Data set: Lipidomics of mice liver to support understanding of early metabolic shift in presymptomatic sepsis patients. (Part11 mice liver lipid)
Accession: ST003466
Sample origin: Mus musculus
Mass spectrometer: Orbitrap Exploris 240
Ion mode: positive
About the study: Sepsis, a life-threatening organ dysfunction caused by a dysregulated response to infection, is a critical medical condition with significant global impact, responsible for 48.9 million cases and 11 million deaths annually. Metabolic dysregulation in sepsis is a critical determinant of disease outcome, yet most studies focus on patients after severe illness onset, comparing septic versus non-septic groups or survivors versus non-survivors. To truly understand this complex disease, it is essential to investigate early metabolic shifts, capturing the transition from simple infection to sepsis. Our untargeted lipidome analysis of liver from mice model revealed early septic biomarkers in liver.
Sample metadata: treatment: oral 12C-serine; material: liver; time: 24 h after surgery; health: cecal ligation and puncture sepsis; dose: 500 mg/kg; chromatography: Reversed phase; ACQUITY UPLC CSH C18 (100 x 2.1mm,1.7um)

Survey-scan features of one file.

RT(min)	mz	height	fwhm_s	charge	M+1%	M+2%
13.32	774.240	7.6e5	6	-	-	-
13.32	808.594	7.4e5	11	-	-	-
13.32	848.619	6.6e5	8	-	-	-
13.32	801.471	6.0e5	10	-	-	-
13.32	775.573	5.6e5	11	-	-	-
13.32	785.465	5.6e5	9	-	-	-
13.32	806.481	5.4e5	5	-	-	-
13.32	795.140	5.3e5	3	-	-	-
13.32	743.437	5.1e5	6	-	-	-
13.32	839.741	4.9e5	6	-	-	-
13.32	835.618	4.9e5	10	-	-	-
13.32	814.101	4.8e5	4	2	90	-
13.32	761.342	4.7e5	6	-	-	-
13.32	839.494	4.7e5	5	-	-	-
13.32	764.453	4.7e5	6	-	-	-
13.32	756.445	4.7e5	7	-	-	-
13.32	783.801	4.5e5	6	-	-	-
13.32	787.246	4.4e5	5	-	-	-
13.32	841.368	4.1e5	5	-	-	-
13.32	856.008	4.1e5	4	-	-	-
13.32	782.467	4.0e5	5	-	-	-
13.32	839.865	4.0e5	7	-	-	-
13.32	798.366	3.9e5	5	-	-	-
13.32	803.258	3.8e5	5	-	-	-
13.32	859.506	3.8e5	5	-	-	-
13.32	1169.366	3.8e5	7	-	-	-
13.32	846.871	3.7e5	3	-	-	-
13.32	832.236	3.5e5	8	-	-	-
13.32	774.015	3.4e5	9	-	-	-
13.32	765.900	3.3e5	4	-	-	-
13.32	1198.634	3.0e5	9	-	-	-
13.32	228.105	2.3e5	17	-	-	-
13.33	610.540	1.3e6	5	1	40	-
13.33	811.601	6.8e5	17	-	-	-
13.33	746.553	6.2e5	7	-	-	-
13.33	779.128	6.1e5	7	-	-	-
13.33	780.685	6.1e5	6	-	-	-
13.33	605.585	6.0e5	3	-	-	-
13.33	791.918	5.7e5	6	-	-	-
13.33	950.705	5.4e5	6	-	-	-
13.33	808.150	5.2e5	5	3	88	-
13.33	806.712	5.2e5	5	-	-	-
13.33	767.675	5.2e5	7	-	-	-
13.33	868.639	5.1e5	7	-	-	-
13.33	782.242	4.8e5	7	-	-	-
13.33	780.797	4.8e5	7	-	-	-
13.33	796.920	4.7e5	7	-	-	-
13.33	757.561	4.5e5	7	-	-	-
13.33	835.990	4.4e5	5	-	-	-
13.33	774.127	4.4e5	4	-	-	-
13.33	1198.385	4.3e5	7	2	74	-
13.33	962.516	4.2e5	7	-	-	-
13.33	800.253	4.2e5	3	-	-	-
13.33	848.509	4.0e5	9	-	-	-
13.33	793.472	4.0e5	5	3	102	-
13.33	813.152	3.9e5	3	-	-	-
13.33	962.714	3.9e5	5	-	-	-
13.33	790.248	3.9e5	5	-	-	-
13.33	1183.873	3.7e5	5	-	-	-
13.33	809.708	3.6e5	7	-	-	-
13.33	813.975	3.5e5	9	-	-	-
13.33	838.619	3.5e5	8	-	-	-
13.33	867.012	3.5e5	4	-	-	-
13.33	1067.792	3.2e5	7	-	-	-
13.33	974.326	3.1e5	8	-	-	-
13.33	807.929	2.6e5	6	-	-	-
13.33	802.968	2.5e5	5	-	-	-
13.34	565.567	8.7e5	9	1	52	-
13.34	809.816	5.6e5	4	-	-	-
13.34	626.514	5.4e5	4	-	-	-
13.34	778.912	5.1e5	15	-	-	-
13.34	769.233	4.5e5	6	-	-	-
13.34	796.807	4.0e5	7	-	-	-
13.34	962.315	3.7e5	7	-	-	-
13.34	785.247	3.4e5	5	-	-	-
13.34	841.246	3.2e5	3	-	-	-
13.34	973.720	3.1e5	9	-	-	-
13.34	917.672	2.8e5	5	-	-	-
13.34	794.922	2.5e5	6	-	-	-
13.34	795.094	2.5e5	6	-	-	-
13.34	1126.085	2.4e5	6	-	-	-
13.34	452.395	2.3e5	7	-	-	-
13.35	638.656	8.4e5	8	1	43	-
13.35	788.578	7.9e5	14	-	-	-
13.35	985.732	6.2e5	4	-	-	-
13.35	817.604	6.1e5	16	-	-	-
13.35	795.589	6.1e5	9	-	-	-
13.35	834.115	4.9e5	9	-	-	-
13.35	824.609	4.7e5	10	-	-	-
13.35	603.496	4.2e5	3	-	-	-
13.35	985.532	4.2e5	3	-	-	-
13.35	1212.895	4.1e5	3	2	74	-
13.35	786.914	3.6e5	5	-	-	-
13.35	909.239	3.6e5	9	-	-	-
13.35	985.933	3.6e5	4	-	-	-
13.35	1227.908	2.9e5	5	-	-	-
13.35	587.549	2.4e5	5	-	-	-
13.37	799.594	6.8e5	11	-	-	-
13.37	973.923	4.5e5	7	-	-	-
13.37	1009.150	4.3e5	4	-	-	-
13.37	1227.406	4.1e5	4	-	-	-
13.37	1213.147	3.6e5	7	-	-	-
13.37	1241.917	3.4e5	5	2	77	-
13.37	814.775	3.4e5	4	-	-	-
13.37	1008.747	3.3e5	9	1	76	-
13.37	568.566	2.8e5	3	-	-	-
13.37	834.286	2.7e5	7	-	-	-
13.37	799.804	2.3e5	3	-	-	-
13.37	806.260	2.3e5	6	-	-	-
13.37	1227.158	2.1e5	7	2	163	-
13.38	1044.204	1.1e6	5	1	85	90
13.38	1100.267	8.4e5	5	1	86	91
13.38	802.633	7.4e5	5	1	38	-
13.38	840.652	5.1e5	5	-	-	-
13.38	773.588	4.4e5	13	-	-	-
13.38	997.141	3.9e5	6	-	-	-
13.38	833.951	3.8e5	3	-	-	-
13.38	1242.169	3.7e5	5	-	-	-
13.38	997.340	3.6e5	5	-	-	-
13.38	1196.220	2.9e5	14	-	-	-
13.38	842.997	2.9e5	8	2	95	-
13.38	864.639	2.8e5	10	-	-	-
13.38	906.668	2.6e5	5	-	-	-
13.38	1256.427	2.4e5	7	-	-	-
13.38	997.745	2.1e5	5	-	-	-
13.38	998.292	2.0e5	5	-	-	-
13.38	725.544	1.8e5	4	-	-	-
13.39	1073.234	6.5e5	4	1	67	52
13.39	780.585	6.4e5	7	1	55	-
13.39	690.603	6.0e5	3	-	-	-
13.39	1072.234	5.5e5	4	-	-	-
13.39	748.621	5.4e5	5	1	53	-
13.39	1191.316	3.8e5	5	1	94	71
13.39	610.625	3.6e5	7	-	-	-
13.39	1190.314	3.1e5	5	-	-	-
13.39	824.448	3.0e5	6	-	-	-
13.39	1256.678	2.8e5	5	-	-	-
13.39	1008.547	2.7e5	5	-	-	-
13.39	791.586	2.5e5	8	-	-	-
13.39	772.349	2.3e5	3	-	-	-
13.39	725.687	2.2e5	6	-	-	-
13.39	812.101	1.8e5	5	-	-	-
13.40	683.501	7.7e5	8	1	49	-
13.40	804.593	7.1e5	5	-	-	-
13.40	1134.254	7.0e5	6	1	109	-
13.40	1020.157	3.9e5	4	-	-	-
13.40	1032.167	3.8e5	5	-	-	-
13.40	1008.950	3.2e5	7	-	-	-
13.40	1031.965	3.2e5	5	-	-	-
13.40	1020.557	3.1e5	6	-	-	-
13.40	804.489	3.0e5	5	-	-	-
13.40	807.598	3.0e5	3	-	-	-
13.40	704.619	2.5e5	3	-	-	-
13.40	788.477	2.5e5	4	-	-	-
13.40	1154.854	2.1e5	5	-	-	-
13.40	1285.448	2.0e5	4	2	105	-
13.40	733.836	1.9e5	5	-	-	-
13.40	1088.249	1.8e5	3	-	-	-
13.41	744.206	4.2e5	3	-	-	-
13.41	1270.938	3.9e5	4	-	-	-
13.41	1020.759	3.7e5	5	-	-	-
13.41	862.810	3.3e5	3	-	-	-
13.41	1020.358	2.9e5	7	-	-	-
13.41	862.974	2.8e5	5	-	-	-
13.41	1271.187	2.5e5	4	-	-	-
13.41	853.636	2.5e5	5	-	-	-
13.41	843.963	2.5e5	6	-	-	-
13.41	742.413	2.4e5	5	-	-	-
13.41	746.206	2.4e5	4	-	-	-
13.41	1197.219	2.1e5	11	-	-	-
13.41	791.478	2.0e5	4	-	-	-
13.41	742.270	1.8e5	5	-	-	-
13.42	924.270	5.2e5	3	1	83	-
13.42	1043.774	4.4e5	7	-	-	-
13.42	1031.765	3.1e5	5	-	-	-
13.42	750.707	3.1e5	3	-	-	-
13.42	750.849	3.0e5	5	-	-	-
13.42	1043.976	2.9e5	5	-	-	-
13.42	758.998	2.7e5	7	-	-	-
13.42	916.083	2.5e5	5	-	-	-
13.42	882.656	2.3e5	3	-	-	-
13.42	644.598	1.9e5	3	-	-	-
13.42	1271.439	1.8e5	5	-	-	-
13.42	1299.960	1.7e5	6	-	-	-
13.42	1314.471	1.7e5	5	2	113	-
13.42	470.369	1.5e5	10	-	-	-
13.43	1055.384	3.2e5	5	-	-	-
13.43	902.006	2.7e5	3	-	-	-
13.43	758.855	2.2e5	5	-	-	-
13.43	908.238	2.1e5	3	-	-	-
13.43	1299.710	1.8e5	6	-	-	-
13.43	1257.181	1.6e5	4	-	-	-
13.43	1314.721	1.6e5	5	-	-	-
13.43	1329.230	1.5e5	5	-	-	-
13.44	1066.789	3.1e5	5	-	-	-
13.44	872.648	3.0e5	5	3	80	-
13.44	1054.982	2.2e5	5	-	-	-
13.44	775.581	2.1e5	4	-	-	-
13.44	866.665	1.9e5	4	-	-	-
13.44	1066.591	1.8e5	4	-	-	-
